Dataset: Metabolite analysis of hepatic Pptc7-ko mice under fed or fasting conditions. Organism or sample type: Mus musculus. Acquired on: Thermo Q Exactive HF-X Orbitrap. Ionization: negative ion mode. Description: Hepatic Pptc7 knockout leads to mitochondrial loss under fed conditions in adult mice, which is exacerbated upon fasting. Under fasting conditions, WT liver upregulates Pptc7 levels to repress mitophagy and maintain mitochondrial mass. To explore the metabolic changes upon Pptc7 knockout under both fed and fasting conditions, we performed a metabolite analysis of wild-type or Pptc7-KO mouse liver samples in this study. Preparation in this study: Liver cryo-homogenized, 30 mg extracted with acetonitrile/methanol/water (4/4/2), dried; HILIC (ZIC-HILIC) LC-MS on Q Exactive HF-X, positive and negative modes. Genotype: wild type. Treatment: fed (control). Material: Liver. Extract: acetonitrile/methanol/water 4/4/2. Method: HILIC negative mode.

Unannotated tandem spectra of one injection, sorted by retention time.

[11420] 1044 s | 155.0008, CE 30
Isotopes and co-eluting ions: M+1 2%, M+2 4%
MAJOR [over 33%]: m/z 59.013

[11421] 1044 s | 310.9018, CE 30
MAJOR [over 33%]: m/z 274.881 292.891

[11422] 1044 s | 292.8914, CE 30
MAJOR [over 33%]: m/z 274.881
MODERATE [8 to 33%]: m/z 292.891 232.924

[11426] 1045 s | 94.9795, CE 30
MAJOR [over 33%]: m/z 76.969
MODERATE [8 to 33%]: m/z 94.980

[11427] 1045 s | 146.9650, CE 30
MAJOR [over 33%]: m/z 61.987
MINOR [up to 8%]: m/z 142.398 105.339 134.190 63.918 64.213 81.355

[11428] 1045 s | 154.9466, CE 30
MAJOR [over 33%]: m/z 59.013
MODERATE [8 to 33%]: m/z 154.947
MINOR [up to 8%]: m/z 136.936

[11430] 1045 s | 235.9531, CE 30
MAJOR [over 33%]: m/z 61.987
MINOR [up to 8%]: m/z 217.909

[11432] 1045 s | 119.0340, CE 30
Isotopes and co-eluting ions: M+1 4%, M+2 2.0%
MAJOR [over 33%]: m/z 92.297 94.029 109.679 70.484 96.399 52.666 59.148

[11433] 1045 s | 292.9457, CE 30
MAJOR [over 33%]: m/z 274.881
MODERATE [8 to 33%]: m/z 232.924

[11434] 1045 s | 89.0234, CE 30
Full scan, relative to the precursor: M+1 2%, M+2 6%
MAJOR [over 33%]: m/z 89.023
MINOR [up to 8%]: m/z 87.008 71.013 77.717 59.564

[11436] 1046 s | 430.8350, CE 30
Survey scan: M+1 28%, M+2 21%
MAJOR [over 33%]: m/z 412.825

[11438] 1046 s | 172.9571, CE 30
MAJOR [over 33%]: m/z 154.946
MODERATE [8 to 33%]: m/z 172.957
